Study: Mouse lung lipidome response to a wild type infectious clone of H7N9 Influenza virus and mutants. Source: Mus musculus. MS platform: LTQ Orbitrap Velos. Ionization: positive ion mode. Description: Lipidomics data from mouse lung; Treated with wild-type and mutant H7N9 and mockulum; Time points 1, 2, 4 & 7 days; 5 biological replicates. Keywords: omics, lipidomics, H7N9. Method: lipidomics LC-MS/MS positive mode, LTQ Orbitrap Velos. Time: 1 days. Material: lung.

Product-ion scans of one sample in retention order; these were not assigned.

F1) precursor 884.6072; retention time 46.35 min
109.1010 / 2.0
184.0732 / 7.4
211.1229 / 1.6
222.0120 / 2.1
262.0523 / 2.7
283.0133 / 2.8
334.7929 / 1.9
341.3042 / 2.2
375.2266 / 1.9
407.6635 / 1.7
415.8557 / 1.6
446.3461 / 1.9
551.4696 / 2.3
619.4525 / 3.7
652.1459 / 1.9
699.5441 / 3.1
744.5579 / 2.0
757.2311 / 1.9
766.0813 / 2.0
797.5002 / 17.0
803.5207 / 1.9
884.6035 / 100.0

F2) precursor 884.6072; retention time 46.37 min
258.0045 / 44.4
363.1158 / 4.3
533.5938 / 3.5
577.7181 / 4.4
578.6514 / 5.1
579.6577 / 4.5
624.6927 / 5.0
627.5820 / 100.0
628.5665 / 5.0
685.4091 / 4.1
699.6329 / 45.9
737.4564 / 3.5
778.7639 / 3.7
781.5715 / 3.9
783.0760 / 7.6
783.6804 / 31.1
797.5801 / 63.3
802.6132 / 28.6
803.6339 / 9.9
808.7344 / 5.5
821.1237 / 3.9
823.1771 / 3.8
824.6351 / 9.7
825.6196 / 5.5
826.6040 / 12.5
852.4293 / 9.3
866.4388 / 36.3
867.7439 / 5.8

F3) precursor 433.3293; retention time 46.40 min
83.1023 / 1.8
85.0774 / 25.9
99.0906 / 14.7
127.0419 / 57.6
141.0461 / 59.1
148.9410 / 19.3
208.9481 / 2.7
210.9760 / 4.2
238.9961 / 2.5
275.0302 / 90.7
276.0590 / 1.5
279.2570 / 1.9
289.0544 / 100.0
293.0834 / 26.1
307.1204 / 25.3
318.9292 / 4.5
320.8895 / 33.2
321.9238 / 1.7
322.8384 / 22.4
323.7736 / 2.1
345.1650 / 4.3
370.2850 / 3.1
373.2269 / 2.6
375.3578 / 2.0
387.4759 / 1.8
388.3011 / 3.3
415.3114 / 14.8
416.4092 / 5.1

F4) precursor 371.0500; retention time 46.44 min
111.0621 / 1.8
129.0150 / 9.1
147.0723 / 8.8
159.0887 / 1.2
161.0584 / 1.8
194.9865 / 25.4
203.0739 / 1.9
241.1216 / 11.4
259.1430 / 29.2
268.2903 / 2.2
268.9229 / 3.0
283.1837 / 2.7
287.0050 / 1.8
295.0365 / 12.3
307.3032 / 1.5
311.1114 / 9.1
313.1825 / 2.0
314.2473 / 2.9
315.2578 / 1.2
325.2143 / 4.6
326.2610 / 5.8
328.9941 / 100.0
329.9062 / 3.3
352.2896 / 3.4
353.1395 / 25.1
354.3254 / 3.1
355.0744 / 68.2
355.9898 / 3.5

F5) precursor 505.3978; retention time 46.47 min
143.1203 / 6.8
235.1372 / 6.8
259.1296 / 6.3
261.2460 / 11.4
283.0514 / 13.3
287.3037 / 6.4
295.2482 / 19.6
343.2891 / 11.6
349.2794 / 7.3
389.1197 / 12.2
405.3264 / 7.9
408.2249 / 7.7
420.2184 / 9.0
436.2955 / 12.2
442.2835 / 11.1
445.5418 / 24.3
447.2662 / 10.9
449.1288 / 11.4
451.3374 / 15.0
459.3344 / 11.8
460.3370 / 83.3
469.4027 / 18.3
470.3687 / 16.1
486.4063 / 10.0
487.4211 / 100.0
488.3477 / 21.6
489.2302 / 7.6
496.8522 / 24.5

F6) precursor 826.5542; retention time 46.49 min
184.0452 / 11.9
221.9810 / 6.7
269.3065 / 3.1
341.3776 / 3.2
343.2566 / 3.9
601.6378 / 3.8
605.6157 / 2.1
627.5677 / 100.0
628.5027 / 3.5
641.5701 / 32.4
642.5300 / 2.2
643.5509 / 3.6
670.6354 / 2.1
684.7245 / 2.4
714.6965 / 3.7
724.4305 / 2.0
725.5182 / 9.9
728.6072 / 3.1
739.5006 / 6.1
741.5132 / 9.3
752.5591 / 2.5
766.5703 / 6.0
767.5927 / 31.0
768.6058 / 12.8
783.3655 / 4.4
807.8182 / 3.3
808.6069 / 45.2
809.5293 / 5.1

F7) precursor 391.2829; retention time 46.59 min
113.0706 / 30.9
148.9698 / 100.0
166.9698 / 23.6
233.1026 / 3.1
261.0963 / 15.8
279.1155 / 95.1
279.8373 / 1.5
331.2081 / 1.8
346.1934 / 1.6
355.3461 / 1.1
373.3072 / 7.5
374.3068 / 1.1

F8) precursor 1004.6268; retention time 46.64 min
394.2452 / 16.8
439.3758 / 20.6
498.3648 / 15.7
618.6046 / 19.5
627.7083 / 18.1
668.2305 / 23.0
675.6164 / 20.8
704.6925 / 23.5
731.3395 / 18.5
828.7679 / 15.9
842.9540 / 23.0
849.8232 / 22.8
853.8168 / 21.2
869.8107 / 24.4
870.5334 / 28.8
872.1329 / 16.8
874.5769 / 14.6
878.8179 / 22.5
882.7706 / 15.8
892.0232 / 14.3
898.5559 / 17.2
918.4849 / 16.5
946.3311 / 19.0
958.6232 / 26.0
959.8015 / 19.9
960.8378 / 31.9
972.5865 / 28.3
986.6901 / 100.0

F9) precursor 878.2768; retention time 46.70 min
206.9937 / 2.3
223.0398 / 3.6
264.9650 / 2.3
267.0031 / 11.1
280.9829 / 21.1
297.0155 / 4.9
341.0558 / 12.4
355.0383 / 100.0
371.0695 / 28.9
429.1378 / 25.5
445.1258 / 28.1
503.0666 / 29.5
519.0779 / 7.4
577.1278 / 8.5
593.1896 / 4.1
594.2750 / 3.5
693.6749 / 3.4
695.5906 / 4.4
776.6748 / 2.8
791.4177 / 24.6
793.6071 / 2.8
799.3019 / 3.1
814.5295 / 10.0
815.2034 / 39.4
818.6711 / 3.4
819.5895 / 37.0
859.8915 / 4.2
860.6379 / 5.5

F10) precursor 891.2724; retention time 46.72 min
561.6313 / 18.5
586.1042 / 19.1
606.2320 / 29.1
607.3153 / 22.4
628.5624 / 15.1
630.0298 / 29.1
636.4054 / 15.2
691.6718 / 16.5
705.6342 / 67.9
706.6410 / 19.1
746.6514 / 15.6
780.6993 / 19.6
789.6151 / 17.0
790.5165 / 18.6
803.6393 / 30.8
804.7120 / 14.5
806.6652 / 36.7
808.5217 / 17.2
809.7268 / 23.2
827.5822 / 24.0
830.7725 / 21.9
831.6401 / 32.7
832.6790 / 37.5
833.6039 / 26.1
858.5415 / 20.4
859.5643 / 30.2
872.6307 / 100.0
873.7635 / 69.9

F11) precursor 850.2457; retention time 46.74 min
101.9863 / 1.7
102.0548 / 4.0
120.9657 / 60.9
124.0365 / 15.7
125.0392 / 2.5
129.1477 / 2.0
184.0724 / 23.7
222.0127 / 100.0
223.0164 / 14.5
224.0169 / 5.4
341.3021 / 2.9
342.3080 / 4.2
385.7947 / 1.9
650.5229 / 4.4
651.5167 / 4.0
699.9429 / 1.9
844.6656 / 2.4

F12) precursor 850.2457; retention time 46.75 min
221.9524 / 100.0
222.9091 / 18.6
223.9705 / 4.3
266.9647 / 4.1
281.0370 / 9.6
297.0643 / 4.5
340.9556 / 5.0
355.0546 / 51.8
371.1089 / 15.1
429.1063 / 15.3
445.1237 / 16.4
503.1473 / 17.2
519.2160 / 6.0
577.1486 / 9.0
605.6517 / 3.9
628.6344 / 11.6
649.6497 / 10.1
650.5913 / 64.5
651.5916 / 20.5
747.5557 / 10.0
748.6063 / 62.9
749.5414 / 20.5
763.3795 / 7.5
790.7620 / 4.0
814.5671 / 14.0
815.2046 / 63.3
831.8000 / 4.5
832.5956 / 8.3

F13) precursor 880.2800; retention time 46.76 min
184.0351 / 9.6
266.9783 / 11.1
280.9871 / 24.4
282.0605 / 8.8
283.0210 / 9.3
341.0564 / 10.1
355.0107 / 87.5
356.0082 / 51.1
357.0313 / 66.4
371.0480 / 31.0
372.0928 / 14.6
373.0767 / 17.4
429.1201 / 16.1
430.0609 / 13.2
431.0506 / 20.1
445.1548 / 21.9
446.0578 / 12.3
447.1324 / 21.4
503.0712 / 13.1
504.0352 / 12.2
505.1393 / 25.1
521.1040 / 12.5
579.2172 / 14.7
681.6376 / 8.9
793.5159 / 66.3
817.0361 / 100.0
820.6190 / 21.2
821.6493 / 11.7

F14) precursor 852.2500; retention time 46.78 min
267.0204 / 2.9
281.0560 / 11.1
283.1000 / 4.1
341.0424 / 3.6
355.0114 / 25.0
356.1044 / 16.5
357.0676 / 24.2
371.1199 / 7.2
372.0963 / 4.3
373.1453 / 9.2
429.2824 / 4.4
430.1295 / 3.7
431.1534 / 7.5
445.0764 / 6.2
446.2007 / 9.3
447.1983 / 9.1
503.1013 / 5.1
504.1555 / 3.0
505.1534 / 10.3
521.2922 / 3.1
577.1536 / 4.1
578.1545 / 4.1
579.1536 / 6.8
793.4476 / 12.7
801.1692 / 4.0
815.7845 / 8.4
817.1895 / 100.0
834.5321 / 4.0

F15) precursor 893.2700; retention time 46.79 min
312.2756 / 20.4
490.5606 / 27.4
531.2156 / 19.6
532.2937 / 15.8
564.4282 / 19.3
587.3492 / 28.6
594.4473 / 16.5
605.6689 / 26.1
625.3698 / 22.4
629.5990 / 23.3
638.3531 / 17.7
643.4211 / 24.2
645.8614 / 15.5
694.5131 / 18.8
708.5400 / 26.2
747.6117 / 50.4
757.5715 / 16.5
761.6500 / 17.1
799.6775 / 18.4
808.5452 / 100.0
818.7998 / 15.3
833.5361 / 25.2
834.6609 / 24.3
837.5043 / 58.0
845.7217 / 30.8
856.8926 / 15.6
874.6797 / 30.5
875.6698 / 77.1

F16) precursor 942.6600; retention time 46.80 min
544.4392 / 20.5
612.4152 / 16.8
649.3920 / 23.3
680.4531 / 19.1
682.5450 / 28.6
685.9743 / 17.1
722.5192 / 13.1
771.4539 / 15.3
780.5817 / 61.5
797.5360 / 37.5
802.6906 / 43.3
821.7356 / 15.2
828.7905 / 13.9
832.6167 / 14.4
836.6031 / 13.6
854.7386 / 14.6
856.6255 / 12.6
857.5101 / 23.9
880.7551 / 12.0
882.8049 / 14.8
885.4888 / 15.6
886.5942 / 19.5
894.6281 / 15.6
898.5896 / 15.5
906.4250 / 37.7
910.5088 / 14.0
924.5867 / 100.0
925.4703 / 55.3

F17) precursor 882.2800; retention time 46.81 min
281.1155 / 15.0
282.0625 / 17.6
282.9759 / 18.1
286.9940 / 11.4
299.1432 / 12.0
355.1386 / 40.3
356.1544 / 29.1
357.1530 / 78.5
358.0756 / 40.7
359.1235 / 20.3
371.2079 / 12.9
372.0961 / 11.2
373.1799 / 20.5
431.1474 / 23.8
433.1621 / 10.6
447.2049 / 17.5
505.1487 / 17.1
506.1921 / 16.7
507.2619 / 17.7
621.5518 / 10.8
682.6637 / 12.5
794.6348 / 54.9
795.6080 / 100.0
817.9165 / 14.6
819.2566 / 85.4
822.4846 / 10.5
863.7681 / 12.6
864.7686 / 13.9

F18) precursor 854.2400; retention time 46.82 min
183.9906 / 7.3
283.0413 / 5.4
355.0875 / 13.8
356.0693 / 14.1
357.0581 / 25.2
358.1461 / 11.0
359.1304 / 7.4
372.2418 / 4.9
373.2050 / 8.4
431.1549 / 7.8
432.1654 / 4.9
446.1920 / 3.9
447.1552 / 6.7
449.1545 / 4.3
503.9079 / 5.2
505.0949 / 9.1
506.1139 / 4.6
507.1877 / 4.3
579.1583 / 4.1
581.2380 / 4.7
669.6342 / 5.8
671.6934 / 5.2
767.5973 / 8.0
794.5898 / 12.3
795.5308 / 20.1
819.1118 / 100.0
835.9731 / 7.3
836.7346 / 5.3

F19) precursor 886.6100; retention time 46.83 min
257.9095 / 17.2
259.1011 / 6.0
283.0435 / 21.6
602.2177 / 5.3
604.6139 / 7.7
626.6456 / 27.1
627.6833 / 16.7
628.6504 / 19.6
629.6571 / 55.5
701.6395 / 32.0
740.6091 / 9.6
784.7151 / 3.8
785.5829 / 30.6
788.7386 / 3.9
798.8079 / 4.1
799.6512 / 14.8
804.4236 / 9.0
823.4736 / 4.2
826.7377 / 3.9
827.5747 / 10.3
828.5687 / 100.0
829.4460 / 3.8
836.6885 / 5.5
849.8717 / 4.1
854.6160 / 8.6
867.7673 / 5.5
868.7023 / 40.2
869.7434 / 5.3

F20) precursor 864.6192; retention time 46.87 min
120.9654 / 9.1
121.9085 / 3.7
124.9990 / 4.3
146.9810 / 11.8
184.0724 / 100.0
207.9973 / 7.9
213.0437 / 3.3
219.9664 / 9.1
222.0129 / 48.4
237.9875 / 58.3
309.1261 / 3.4
341.3011 / 3.9
477.2335 / 4.7
479.1855 / 7.2
481.2402 / 4.5
533.5209 / 3.4
556.2748 / 3.6
596.4706 / 13.7
665.5074 / 51.0
720.4598 / 5.8
763.4890 / 8.4
806.7294 / 3.8

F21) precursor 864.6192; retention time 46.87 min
184.0902 / 3.8
221.9550 / 3.1
237.8798 / 21.7
524.3239 / 3.1
540.6381 / 2.4
560.2515 / 7.9
580.2370 / 12.8
610.3226 / 8.5
665.5359 / 100.0
679.5537 / 34.4
681.5137 / 2.2
723.5328 / 6.6
728.5737 / 2.4
763.4781 / 72.1
766.6986 / 4.0
772.5116 / 4.4
777.5590 / 3.4
779.5768 / 32.8
801.8396 / 3.7
804.6124 / 7.7
805.5325 / 12.3
806.5696 / 15.3
819.6978 / 2.4
828.5997 / 2.4
830.4792 / 2.5
832.5098 / 12.7
846.5187 / 29.9
847.6299 / 3.0

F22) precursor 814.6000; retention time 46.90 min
183.9987 / 7.0
544.3576 / 13.1
627.6184 / 6.6
628.7551 / 12.8
629.5989 / 100.0
630.3508 / 4.0
673.5677 / 84.6
674.5199 / 3.5
691.5984 / 1.1
754.5919 / 4.0
755.5363 / 7.2
756.5897 / 7.6
771.5260 / 1.6
782.6198 / 5.5
795.7051 / 1.9
796.6827 / 5.9

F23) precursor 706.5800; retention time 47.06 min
124.9993 / 2.1
184.0725 / 100.0
185.0762 / 18.5
186.0769 / 15.3
187.0803 / 1.7

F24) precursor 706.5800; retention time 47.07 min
184.0496 / 100.0
185.0215 / 30.5
186.0154 / 26.7
186.9875 / 4.0
686.7278 / 1.1
688.6064 / 17.6

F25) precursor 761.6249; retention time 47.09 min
183.9969 / 100.0
185.0507 / 12.6
283.1094 / 3.5
417.1868 / 3.6
430.0324 / 3.6
431.0020 / 3.3
505.7866 / 5.0
518.4417 / 3.4
523.4758 / 4.8
575.6064 / 3.1
576.5341 / 14.1
590.5498 / 7.6
619.5516 / 7.5
620.5028 / 47.9
621.5349 / 13.1
633.9340 / 6.3
635.7688 / 4.0
637.5275 / 6.1
673.5360 / 3.7
701.5896 / 4.5
702.4697 / 18.0
703.6112 / 8.0
716.9330 / 3.0
718.4861 / 32.1
719.5801 / 5.4
725.6284 / 6.5
743.4614 / 12.0
744.4884 / 13.4

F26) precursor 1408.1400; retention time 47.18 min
367.1390 / 1.7
685.6584 / 1.2
686.5940 / 2.7
687.6250 / 1.9
703.6293 / 57.0
704.6409 / 100.0
705.6102 / 52.8
706.5580 / 1.2
717.6792 / 2.5
718.7076 / 3.7
719.6729 / 1.7
886.1422 / 2.4
886.7594 / 27.3
887.6772 / 67.6
888.6808 / 52.3
889.5736 / 1.1

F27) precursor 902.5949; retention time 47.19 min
319.1684 / 8.2
455.4095 / 14.7
601.5767 / 11.7
603.5542 / 34.8
604.6230 / 100.0
642.6042 / 29.0
717.5779 / 13.1
719.6469 / 12.1
726.6938 / 7.4
740.4875 / 7.3
745.1888 / 7.7
756.6166 / 7.3
774.5549 / 8.5
801.6354 / 9.5
809.5402 / 6.8
815.6171 / 10.0
817.5029 / 6.7
841.6620 / 7.4
842.5417 / 21.2
843.5729 / 24.0
844.6790 / 11.4
856.5804 / 6.3
857.9253 / 7.4
866.7010 / 10.5
870.5975 / 14.9
883.8958 / 16.5
884.6753 / 85.8
885.6777 / 16.1

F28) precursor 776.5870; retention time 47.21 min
184.0167 / 32.9
184.7789 / 1.4
392.4197 / 4.0
444.2850 / 1.5
496.3976 / 3.0
497.4499 / 5.2
498.4471 / 5.7
551.5298 / 5.4
591.6846 / 8.9
593.6141 / 4.6
634.6782 / 2.6
635.5696 / 100.0
649.6522 / 2.0
650.5878 / 26.5
651.4668 / 1.8
652.6351 / 2.1
678.6451 / 1.9
697.7098 / 2.2
704.6593 / 1.6
713.6544 / 1.6
717.4355 / 15.1
718.5880 / 33.7
732.7682 / 1.7
733.5474 / 4.4
740.9994 / 4.4
757.8789 / 2.0
758.7002 / 25.0
759.6105 / 4.0

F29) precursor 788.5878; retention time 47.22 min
184.0014 / 16.8
550.3970 / 1.0
603.6049 / 100.0
604.5366 / 2.4
605.5526 / 1.6
647.5627 / 25.2
690.6194 / 1.1
728.5732 / 1.0
729.5656 / 10.0
730.5919 / 5.3
745.6046 / 1.4
753.8018 / 1.1
769.7671 / 1.5
770.6703 / 7.7
771.6163 / 1.1

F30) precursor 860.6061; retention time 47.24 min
207.9715 / 11.7
258.0640 / 27.2
262.1015 / 9.6
283.0174 / 5.6
603.5394 / 40.6
604.3575 / 6.2
653.6587 / 19.8
657.7700 / 5.5
673.8422 / 7.8
674.6178 / 11.0
675.6024 / 100.0
693.6779 / 4.3
759.6781 / 12.7
760.5299 / 4.4
762.6783 / 12.0
773.6176 / 37.8
778.7242 / 5.8
797.7097 / 6.8
800.9473 / 11.6
801.6526 / 16.3
802.8358 / 6.1
815.1011 / 4.7
817.4164 / 4.5
824.5601 / 9.6
828.6980 / 6.4
842.0349 / 6.3
842.6812 / 43.4
843.7058 / 9.8

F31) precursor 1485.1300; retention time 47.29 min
685.7007 / 1.6
703.6176 / 46.0
704.5531 / 2.9
717.6432 / 2.5
780.6968 / 1.6
781.8694 / 5.4
782.6313 / 74.4
783.6003 / 2.0
796.6737 / 9.1
867.8739 / 1.0
885.8497 / 1.7
963.7881 / 1.8
965.6508 / 100.0
966.6285 / 1.6
1426.1011 / 1.1

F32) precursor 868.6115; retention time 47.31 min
183.9792 / 10.4
240.1661 / 7.5
257.9514 / 72.6
324.2336 / 14.6
389.3226 / 15.2
484.3788 / 6.3
564.1607 / 10.9
584.3002 / 6.8
611.5662 / 100.0
612.7986 / 5.8
624.5781 / 6.2
627.5385 / 5.9
653.6537 / 24.1
670.5956 / 6.5
683.5465 / 80.1
684.6448 / 7.9
725.6871 / 13.5
767.5822 / 30.0
769.8649 / 5.5
770.5627 / 7.5
805.6456 / 9.7
809.5762 / 27.4
810.6656 / 28.0
824.6168 / 7.1
836.5950 / 18.9
850.6222 / 45.1
851.5837 / 12.7
868.6012 / 42.4

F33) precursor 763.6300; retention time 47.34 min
184.0386 / 35.2
185.0385 / 4.0
577.5984 / 5.0
578.6022 / 62.6
580.4600 / 2.3
621.5498 / 5.9
622.5559 / 100.0
623.6355 / 4.7
633.6139 / 1.4
649.5643 / 1.4
665.6653 / 1.5
689.5964 / 1.5
700.8920 / 1.9
703.5925 / 3.5
704.6235 / 4.5
705.5984 / 4.3
718.7112 / 1.9
719.4990 / 1.9
720.6266 / 10.6
721.5522 / 1.9
725.6522 / 2.3
727.0535 / 1.5
727.8450 / 1.9
728.8258 / 2.7
733.7742 / 9.3
745.6548 / 28.4
746.6771 / 3.3
754.5166 / 1.7

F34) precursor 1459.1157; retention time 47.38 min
685.5433 / 1.5
703.6126 / 51.3
704.5955 / 1.6
717.6259 / 2.1
755.6357 / 1.5
756.5851 / 78.0
757.5098 / 1.9
770.6855 / 8.6
859.7721 / 1.3
880.6783 / 1.1
886.7032 / 2.8
939.6318 / 100.0
940.5492 / 2.2
1400.2205 / 1.0

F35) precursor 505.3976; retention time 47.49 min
111.0695 / 5.4
123.0290 / 6.3
125.0259 / 8.2
193.0052 / 5.4
255.1024 / 6.0
264.3010 / 5.5
283.0015 / 22.4
308.1164 / 7.4
324.1948 / 6.2
334.3427 / 5.6
361.2873 / 10.3
364.2969 / 11.1
373.3560 / 5.6
375.4447 / 6.6
387.4572 / 7.0
405.4116 / 5.4
416.8785 / 6.7
445.3663 / 19.6
446.4446 / 9.8
447.4964 / 8.9
459.3657 / 14.4
460.3080 / 77.6
461.9969 / 11.7
463.0401 / 18.8
469.5020 / 6.6
486.3814 / 6.9
487.4748 / 100.0
488.4012 / 42.1

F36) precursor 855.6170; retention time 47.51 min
183.9620 / 30.4
324.2365 / 16.0
325.2859 / 15.0
389.2719 / 8.7
390.2926 / 11.3
469.2871 / 2.6
470.2571 / 3.2
496.3741 / 4.1
497.3807 / 4.5
528.4983 / 1.5
570.3153 / 17.7
571.3170 / 20.3
611.5640 / 22.2
612.5767 / 100.0
657.5611 / 1.6
671.5194 / 18.1
755.5575 / 1.8
762.5845 / 1.4
769.4846 / 8.6
793.6592 / 1.8
797.6189 / 1.8
798.6615 / 1.8
810.7528 / 4.5
811.6241 / 28.9
820.8447 / 1.4
838.7236 / 4.4

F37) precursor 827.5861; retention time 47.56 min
184.0026 / 17.2
185.0223 / 2.8
305.9903 / 6.2
307.0128 / 8.7
308.0250 / 7.5
498.5085 / 3.0
527.3264 / 2.3
529.3802 / 4.7
628.6000 / 7.5
641.6459 / 3.9
642.6931 / 13.6
645.5457 / 16.2
674.8424 / 3.0
703.3243 / 2.8
708.5410 / 2.6
709.5924 / 3.5
724.6150 / 3.1
725.6003 / 2.7
726.6115 / 3.1
764.5873 / 3.8
767.4767 / 12.5
768.5031 / 13.2
769.5424 / 100.0
770.2750 / 4.6
783.6373 / 4.0
808.5457 / 4.1
809.6000 / 48.7
810.6200 / 8.9

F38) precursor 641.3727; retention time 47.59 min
194.9878 / 100.0
269.3272 / 7.2
339.1826 / 4.6
341.2916 / 4.2
353.2894 / 5.2
355.3156 / 92.2
357.3284 / 5.3
456.3882 / 6.2
487.3998 / 4.8
500.9740 / 4.6
503.5282 / 4.1
516.6674 / 5.6
517.7009 / 6.0
542.6028 / 6.5
543.6395 / 6.1
559.4633 / 6.5
560.5464 / 11.0
577.6184 / 8.5
578.5328 / 26.1
581.4683 / 10.0
582.5294 / 6.4
583.4962 / 20.2
595.5331 / 5.8
596.4700 / 13.6
605.6483 / 6.6
622.6476 / 9.6
623.5728 / 27.1
624.5167 / 19.3

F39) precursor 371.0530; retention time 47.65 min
111.0623 / 2.2
128.9698 / 15.0
146.9969 / 11.9
161.0364 / 1.7
194.9819 / 21.8
203.0339 / 2.9
237.0450 / 2.3
241.1092 / 8.7
253.0247 / 2.5
255.1053 / 1.5
259.1328 / 44.4
283.2413 / 3.0
294.9843 / 12.2
295.9957 / 2.5
308.3352 / 2.4
310.9461 / 9.0
313.0802 / 2.8
325.2934 / 5.9
326.2979 / 5.6
328.2498 / 3.0
329.0101 / 100.0
329.8990 / 2.7
341.8654 / 2.8
352.3425 / 3.4
353.1007 / 31.4
354.1859 / 5.1
355.0630 / 88.2
355.9813 / 3.2

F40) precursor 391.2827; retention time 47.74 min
113.0838 / 31.6
141.1488 / 1.6
148.9912 / 91.7
166.9936 / 21.0
233.1357 / 1.4
261.0977 / 20.7
279.1108 / 100.0
280.1115 / 1.2
328.2357 / 1.3
333.4153 / 1.2
346.3008 / 1.1
373.2701 / 9.5
374.1596 / 2.7

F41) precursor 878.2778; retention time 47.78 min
111.9311 / 7.0
114.0126 / 7.7
124.9730 / 6.3
131.1585 / 6.5
150.9173 / 6.9
184.0723 / 100.0
207.2663 / 7.4
243.9935 / 12.5
361.8549 / 7.2
384.9012 / 7.2
397.2059 / 8.0
499.4126 / 7.2
577.4057 / 7.5
633.5948 / 8.7
695.4981 / 29.8
703.3749 / 6.9
758.5427 / 7.0
824.5602 / 8.2
846.4953 / 14.7

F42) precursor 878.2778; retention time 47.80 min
281.0814 / 20.1
355.0661 / 100.0
371.0622 / 20.6
429.1704 / 31.8
445.1672 / 30.7
463.3524 / 6.4
503.1309 / 20.9
577.1868 / 12.4
593.5591 / 13.3
602.4463 / 10.7
605.4614 / 6.6
657.5737 / 8.0
671.7048 / 7.4
675.7939 / 6.3
693.6825 / 12.9
695.6993 / 15.1
725.6189 / 9.2
726.7617 / 7.5
759.5712 / 7.4
771.3000 / 7.3
791.5839 / 18.9
806.7252 / 6.4
815.2395 / 55.0
818.5575 / 7.5
819.6477 / 93.4
832.7471 / 6.3
860.7367 / 38.6
861.7262 / 12.8

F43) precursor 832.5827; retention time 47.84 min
183.9856 / 100.0
221.9836 / 11.2
281.0014 / 3.3
355.1067 / 11.3
356.0188 / 1.2
429.1119 / 1.6
446.4006 / 1.6
503.1573 / 1.8
526.4883 / 2.0
528.3891 / 1.5
546.3971 / 1.4
592.5090 / 1.7
611.6732 / 3.3
633.6627 / 1.1
647.5770 / 19.6
648.4388 / 1.3
726.7433 / 1.6
731.5277 / 14.8
732.6759 / 1.2
745.5430 / 4.0
772.5537 / 2.4
773.6333 / 3.1
774.5811 / 1.5
788.6614 / 1.1
813.8315 / 2.2
814.7206 / 5.4
815.7812 / 1.4

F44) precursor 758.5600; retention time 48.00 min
183.9803 / 100.0
184.9575 / 23.4
185.9662 / 9.0
280.9641 / 12.4
341.0220 / 2.2
355.0630 / 1.7
415.0385 / 1.4
429.1250 / 5.3
503.0448 / 15.5
504.1179 / 1.6
575.5931 / 1.1
699.5084 / 2.0
740.4878 / 1.9

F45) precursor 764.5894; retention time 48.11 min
183.9867 / 13.6
185.0467 / 1.7
580.5574 / 3.7
623.5959 / 7.0
624.5498 / 100.0
625.6038 / 2.2
706.5702 / 3.0
707.5768 / 10.8
720.5713 / 1.5
747.6257 / 1.6

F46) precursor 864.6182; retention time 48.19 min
183.9801 / 5.9
355.2032 / 4.9
371.3296 / 4.3
533.2208 / 7.0
540.6780 / 17.6
541.4788 / 4.6
563.0945 / 8.5
564.0783 / 5.3
607.6409 / 6.3
608.4054 / 4.8
651.5579 / 12.5
653.2183 / 8.0
665.7280 / 6.4
679.5554 / 100.0
720.4735 / 4.4
723.5092 / 6.6
728.5248 / 83.6
730.5062 / 4.6
750.4037 / 5.5
779.5200 / 16.3
782.7643 / 4.5
783.8247 / 9.9
801.1036 / 17.3
802.2316 / 6.2
805.6683 / 16.6
806.5651 / 72.1
846.7346 / 27.2
847.6923 / 6.1

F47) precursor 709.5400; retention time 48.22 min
98.9839 / 1.1
104.1068 / 1.2
124.9993 / 7.0
126.0026 / 1.1
127.0037 / 1.9
184.0724 / 100.0
185.0761 / 38.2
186.0768 / 30.1
187.0803 / 3.6

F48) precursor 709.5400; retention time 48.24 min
184.0631 / 100.0
185.0142 / 46.2
186.0224 / 37.0
186.9361 / 5.5
664.4615 / 1.3

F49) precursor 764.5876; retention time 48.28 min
184.0386 / 13.4
526.5103 / 1.8
578.7521 / 1.1
579.6466 / 7.3
623.5840 / 100.0
666.6921 / 1.3
705.5333 / 1.8
706.5848 / 88.0
707.4047 / 3.0
719.6257 / 2.2
746.7184 / 3.8

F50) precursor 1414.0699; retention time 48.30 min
706.5801 / 55.7
707.5881 / 100.0
708.5801 / 55.9
709.7548 / 1.1
720.5828 / 8.3
721.5870 / 12.4
722.5925 / 7.6
792.7262 / 1.3
793.7118 / 1.0
889.6465 / 2.6
890.6976 / 4.2
891.6517 / 3.5
1355.2083 / 5.5

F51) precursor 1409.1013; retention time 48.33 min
685.7177 / 2.1
703.6086 / 62.4
704.6055 / 2.0
706.5802 / 75.0
707.4964 / 2.0
717.6814 / 2.8
720.6239 / 9.6
788.8612 / 1.1
809.7468 / 2.0
830.5946 / 1.2
886.8842 / 1.5
888.6016 / 3.1
889.6377 / 100.0
890.6875 / 1.9
1350.1831 / 1.6
